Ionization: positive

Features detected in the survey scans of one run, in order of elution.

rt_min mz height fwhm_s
4.21 841.523 1.6e4 2
4.21 601.649 1.6e4 2
4.21 703.440 1.3e4 1
4.21 609.956 1.2e4 2
4.21 612.668 4.3e4 3
4.21 612.110 3.3e4 3
4.21 619.103 3.3e4 3
4.21 612.960 3.3e4 3
4.21 711.940 2.9e4 2
4.21 711.770 2.6e4 3
4.21 619.668 2.5e4 2
4.21 718.450 2.5e4 3
4.21 619.246 2.4e4 3
4.21 619.812 2.3e4 2
4.21 710.948 2.3e4 2
4.21 618.251 2.2e4 2
4.21 618.536 2.1e4 2
4.21 624.538 2.1e4 2
4.21 719.278 2.1e4 2
4.21 719.113 1.9e4 3
4.21 718.285 1.9e4 2
4.21 849.524 1.9e4 2
4.21 613.662 1.9e4 2
4.21 619.523 1.9e4 2
4.21 618.678 1.8e4 2
4.21 726.451 1.7e4 3
4.21 858.540 1.7e4 2
4.21 712.271 1.6e4 2
4.21 615.959 1.6e4 2
4.21 613.097 1.6e4 3
4.21 619.384 1.6e4 2
4.21 850.516 1.6e4 2
4.21 712.768 1.6e4 2
4.21 625.815 1.5e4 2
4.21 842.118 1.4e4 2
4.21 604.088 1.3e4 1
4.21 859.324 1.3e4 2
4.21 708.443 1.3e4 1
4.21 711.447 1.3e4 1
4.21 859.731 1.2e4 2
4.21 618.115 1.2e4 2
4.21 616.524 1.1e4 2
4.21 722.946 1.0e4 2
4.21 720.103 9.9e3 2
4.21 867.538 8.8e3 2
4.22 618.960 3.5e4 2
4.22 618.393 2.6e4 2
4.22 625.392 2.6e4 2
4.22 624.681 2.3e4 2
4.22 625.534 2.1e4 2
4.22 612.535 2.0e4 3
4.22 631.538 1.9e4 2
4.22 631.118 1.8e4 2
4.22 625.957 1.8e4 2
4.22 624.968 1.7e4 2
4.22 626.101 1.7e4 2
4.22 725.792 1.7e4 2
4.22 859.528 1.6e4 2
4.22 733.954 1.5e4 2
4.22 858.336 1.5e4 2
4.22 718.788 1.3e4 2
4.22 867.341 1.3e4 2
4.22 868.332 1.2e4 2
4.22 718.122 1.0e4 2
4.22 868.531 9.4e3 2
4.22 626.386 9.4e3 2
4.22 876.344 8.4e3 2
4.23 625.247 2.3e4 2
4.23 631.680 2.1e4 2
4.23 630.973 2.1e4 2
4.23 631.825 2.1e4 2
4.23 624.829 1.9e4 3
4.23 630.829 1.8e4 2
4.23 637.826 1.8e4 2
4.23 733.129 1.5e4 2
4.23 725.628 1.4e4 2
4.23 733.293 1.3e4 2
4.23 740.464 1.3e4 2
4.23 733.787 1.2e4 2
4.23 631.965 1.2e4 2
4.23 632.390 1.1e4 2
4.23 876.147 1.1e4 2
4.23 632.106 1.1e4 2
4.23 643.553 9.7e3 2
4.23 631.255 9.7e3 1
4.23 877.136 9.1e3 2
4.23 884.950 8.9e3 2
4.23 875.943 8.6e3 2
4.23 885.156 8.1e3 2
4.23 740.299 7.4e3 2
4.23 638.112 1.4e4 2
4.23 637.262 1.1e4 2
4.23 644.123 1.1e4 2
4.23 643.408 1.0e4 2
4.23 637.685 1.0e4 2
4.23 643.977 1.0e4 2
4.23 644.258 1.0e4 2
4.23 638.536 9.1e3 2
4.23 747.803 9.1e3 2
4.23 650.695 8.7e3 2
4.23 644.827 8.4e3 2
4.23 638.676 8.2e3 2
4.23 644.972 7.5e3 2
4.23 893.551 7.5e3 2
4.23 644.682 6.2e3 2
4.23 650.835 5.3e3 2
4.24 644.399 8.6e3 2
4.24 649.841 8.6e3 2
4.24 650.550 7.7e3 2
4.24 657.406 6.3e3 2
4.24 655.985 5.5e3 2
4.24 231.907 5.3e3 22
4.24 257.979 4.2e3 5
4.24 762.308 3.5e3 1
4.25 307.179 5.8e3 2
4.26 314.136 3.6e3 3
4.27 290.074 7.4e3 4
4.27 187.127 5.9e4 3
4.28 479.141 1.9e4 3
4.28 439.166 4.3e3 3
4.28 247.244 1.4e4 3
4.29 202.216 4.9e3 3
4.35 199.183 9.0e3 3
4.35 262.236 5.2e3 2
4.39 255.942 1.3e4 3
4.39 239.966 7.9e3 10
4.40 246.151 3.0e4 4
4.40 113.964 1.1e4 81
4.40 245.138 5.7e3 3
4.40 257.975 4.0e3 6
4.43 219.896 3.6e3 17
4.43 160.987 7.0e3 106
4.43 760.578 4.0e3 3
4.45 141.958 4.3e3 25
4.51 298.046 3.2e4 1
4.51 318.879 1.1e4 1
4.51 316.056 9.9e3 1
4.51 231.910 6.1e3 3
4.52 257.975 4.4e3 4
4.54 143.997 3.7e4 107
4.55 760.587 4.0e3 7
4.56 557.224 5.0e3 3
4.59 265.190 3.7e3 3
4.60 287.173 8.8e3 3
4.60 265.193 4.1e3 2
4.61 257.979 4.1e3 5
4.62 316.249 2.7e4 2
4.62 367.136 7.1e3 3
4.63 250.177 6.7e3 7
4.63 219.896 3.8e3 6
4.65 239.969 9.1e3 11
4.66 257.979 4.5e3 8
4.66 90.526 3.6e3 26
4.66 279.092 9.0e3 34
4.68 231.907 5.2e3 7
4.68 362.191 3.9e3 3
4.68 219.899 3.8e3 5
4.69 128.019 1.2e4 123
4.69 271.188 7.7e3 2
4.71 225.198 2.7e4 2
4.72 239.966 9.1e3 3
4.72 344.212 3.9e3 3
4.73 292.153 4.0e4 3
4.73 308.126 3.8e3 3
4.75 156.041 4.6e3 124
4.77 165.046 3.5e3 120
4.78 260.169 1.1e4 3
4.78 359.290 6.3e3 3
4.79 282.907 3.5e3 28
4.80 90.527 3.8e3 6
4.81 232.927 8.1e3 123
4.81 215.092 3.7e3 50
4.83 139.017 6.3e3 123
4.83 353.157 4.7e3 3
4.83 231.910 4.9e3 8
4.86 309.132 1.0e4 3
4.86 282.903 3.5e3 3
4.86 208.943 4.1e3 105
4.87 123.040 1.0e4 124
4.87 239.969 9.2e3 12
4.87 290.944 4.1e3 106
4.87 365.279 3.6e3 3
4.90 299.183 2.9e4 3
4.92 342.264 2.0e4 3
4.92 128.951 1.2e4 116
4.92 272.933 8.2e3 16
4.94 230.249 3.3e4 3
4.94 126.989 3.9e3 64
4.94 318.301 3.5e3 3
4.95 130.967 2.0e4 108
4.97 344.219 5.6e3 3
4.97 290.269 3.9e4 3
4.98 245.080 4.5e3 3
4.99 288.291 8.9e3 7
4.99 385.307 7.2e3 3
5.01 169.046 4.3e3 122
5.01 298.046 2.6e4 2
5.01 198.940 1.2e4 106
5.01 318.878 8.9e3 1
5.01 101.950 6.7e3 1
5.01 375.209 6.0e3 3
5.01 231.910 5.9e3 9
5.01 273.955 5.2e3 70
5.02 255.945 1.7e4 58
5.02 184.002 9.6e3 115
5.03 142.976 2.2e4 124
5.04 97.992 3.4e4 124
5.04 257.975 4.5e3 9
5.05 272.257 8.7e3 3
5.05 254.249 5.6e3 3
5.05 231.907 5.4e3 61
5.08 200.236 1.5e4 3
5.08 82.014 3.4e3 51
5.10 288.291 3.5e4 3
5.10 443.233 6.1e3 3
5.11 491.229 2.9e4 2
5.11 215.158 2.8e4 3
5.11 535.205 1.1e4 3
5.11 318.104 8.3e3 3
5.12 218.151 3.6e3 121
5.13 112.978 1.0e4 123
5.16 158.961 7.8e3 123
5.16 219.896 3.9e3 76
5.16 254.249 3.4e4 2
5.17 274.185 4.1e3 2
5.17 348.215 3.9e3 3
5.17 350.988 3.6e3 4
5.17 214.252 9.3e3 3
5.17 282.907 4.0e3 23
5.17 348.990 3.6e3 4
5.18 368.280 1.2e4 3
5.20 255.945 1.5e4 3
5.20 388.305 5.1e3 4
5.21 256.299 5.0e3 3
5.22 627.531 3.7e3 3
5.22 257.975 4.0e3 28
5.23 228.267 3.7e3 4
5.23 230.246 1.8e4 3
5.25 255.942 1.5e4 5
5.25 239.966 9.2e3 75
5.27 238.216 4.2e3 3
5.29 839.060 3.5e3 3
5.30 839.464 8.2e3 3
5.30 839.664 7.4e3 3
5.30 255.942 1.4e4 3
5.30 839.261 6.3e3 3
5.30 839.864 4.6e3 3
5.30 847.053 4.1e3 3
5.30 847.249 3.8e3 3
5.32 174.127 1.9e4 3
5.34 298.273 1.0e4 3
5.34 320.256 3.4e3 3
5.34 209.190 3.6e3 5
5.36 324.235 8.4e3 3
5.37 134.117 6.9e3 122
5.41 453.170 4.9e3 7
5.42 437.193 1.5e4 3
5.42 415.211 6.1e3 4
5.42 358.297 3.9e3 3
5.43 358.293 3.8e3 3
5.43 255.942 1.4e4 3
5.44 346.198 3.8e4 3
5.44 362.173 4.4e3 3
5.45 325.138 6.9e3 3
5.45 429.368 3.3e4 3
5.45 459.465 2.4e4 3
5.45 238.109 1.4e4 3
5.45 268.264 1.4e4 4
5.45 159.076 6.0e3 3
5.45 307.128 5.8e3 3
5.45 521.217 4.1e3 3
5.46 268.261 1.2e4 3
5.46 482.326 5.0e3 3
5.47 394.296 3.5e3 3
5.48 289.202 4.6e3 4
5.49 293.209 6.8e3 6
5.49 337.233 3.7e3 6
5.50 370.294 5.2e4 3
5.50 468.307 1.2e4 3
5.50 395.325 4.5e3 3
5.51 457.230 7.0e3 3
5.51 215.924 2.9e4 3
5.51 298.046 2.6e4 2
5.51 362.891 2.2e4 2
5.51 88.954 1.5e4 3
5.51 280.099 6.3e3 1
5.51 151.035 5.8e3 105
5.51 192.942 3.6e3 2
5.52 214.090 3.5e4 124
5.52 167.012 1.6e4 120
5.52 110.008 9.4e3 122
5.52 760.575 4.1e3 3
5.52 302.305 3.8e4 3
5.52 255.945 1.6e4 35
5.52 539.208 1.2e4 3
5.54 531.265 7.9e3 3
5.55 272.203 1.1e4 2
5.55 318.300 7.5e3 3
5.55 258.278 4.4e3 3
5.55 256.168 3.4e3 4
5.58 288.200 4.9e4 3
5.60 426.259 9.6e3 3
5.61 455.385 1.1e4 3
5.61 175.132 5.4e3 4
5.62 359.239 5.6e4 3
5.62 382.315 9.7e3 3
5.62 490.289 1.4e4 3
5.63 337.105 5.3e4 3
5.63 104.106 2.8e4 3
5.63 253.633 2.2e4 3
5.63 552.261 8.8e3 3
5.63 295.607 4.6e3 3
5.63 262.637 4.5e3 2
5.64 256.954 3.5e3 16
5.64 263.201 1.4e4 3
5.65 272.936 7.2e3 3
5.66 396.310 9.3e3 3
5.66 311.257 4.2e3 3
5.66 257.975 3.4e3 10
5.66 452.276 7.5e3 3
5.68 282.907 3.4e3 2
5.69 494.322 2.6e4 3
5.69 266.638 5.6e3 4
5.69 350.253 5.2e3 5
5.71 228.267 1.4e4 4
5.71 228.270 1.5e4 3
5.71 627.533 3.9e3 53
5.74 384.241 9.3e3 3
5.74 290.144 5.1e3 3
5.74 322.271 3.7e4 3
5.74 282.583 1.9e4 3
5.74 264.268 1.7e4 3
5.74 306.297 7.6e3 3
5.74 149.060 6.1e3 3
5.75 252.269 2.2e4 3
5.75 401.230 3.5e3 3
5.77 447.180 1.0e4 3
5.77 410.265 5.8e3 3
5.78 416.338 1.7e4 3
5.78 490.223 1.2e4 3
5.78 474.257 1.1e4 3
5.78 245.615 1.1e4 3
5.78 434.267 7.3e3 3
5.78 311.258 6.9e3 3
5.78 435.284 3.9e3 17
5.80 266.638 4.9e4 4
5.80 516.307 3.3e4 3
5.81 104.106 4.6e4 4
5.81 578.276 1.6e4 4
5.81 494.552 1.3e4 2
5.81 374.321 6.7e3 4
5.81 242.282 6.3e3 3
5.81 595.266 4.9e3 4
5.81 275.644 3.9e3 4
5.81 308.615 7.5e3 4
5.81 258.650 4.1e3 3
5.82 61.008 5.2e3 113
5.83 255.193 2.1e4 3
5.83 482.326 4.9e3 4
5.84 277.236 7.8e3 3
5.84 361.274 5.6e3 8
5.84 322.295 3.4e3 3
5.85 304.301 2.1e4 3
5.85 258.278 6.2e3 3
5.85 344.245 3.5e3 4
5.86 343.245 2.4e4 3
5.86 321.263 1.4e4 2
5.86 282.907 3.6e3 15
5.87 511.158 1.2e4 4
5.87 527.132 7.7e3 4
5.87 256.302 3.7e3 4
5.88 272.936 7.0e3 2
5.88 256.299 4.1e3 4
5.88 478.292 1.3e4 3
5.89 284.295 2.8e4 3
5.90 502.292 1.7e4 3
5.91 568.339 4.9e3 3
5.91 520.341 5.2e4 3
5.91 415.352 1.5e4 3
5.91 279.647 1.1e4 3
5.92 272.933 7.0e3 24
5.92 542.321 4.9e3 3
5.92 544.339 2.3e4 3
5.92 291.646 5.3e3 4
5.93 291.196 3.6e3 4
5.94 296.295 4.4e3 3
5.94 440.275 4.2e3 3
5.95 442.353 8.6e3 4
5.96 260.641 8.1e3 3
5.96 482.323 5.6e4 3
5.96 260.638 7.1e3 3
5.97 526.292 2.4e4 3
5.98 603.292 1.5e4 4
5.98 659.247 8.9e3 4
5.98 643.281 6.3e3 4
5.98 504.304 6.2e3 5
5.98 330.129 4.9e3 3
5.99 568.340 4.3e4 3
5.99 303.645 8.6e3 4
5.99 302.214 7.3e3 4
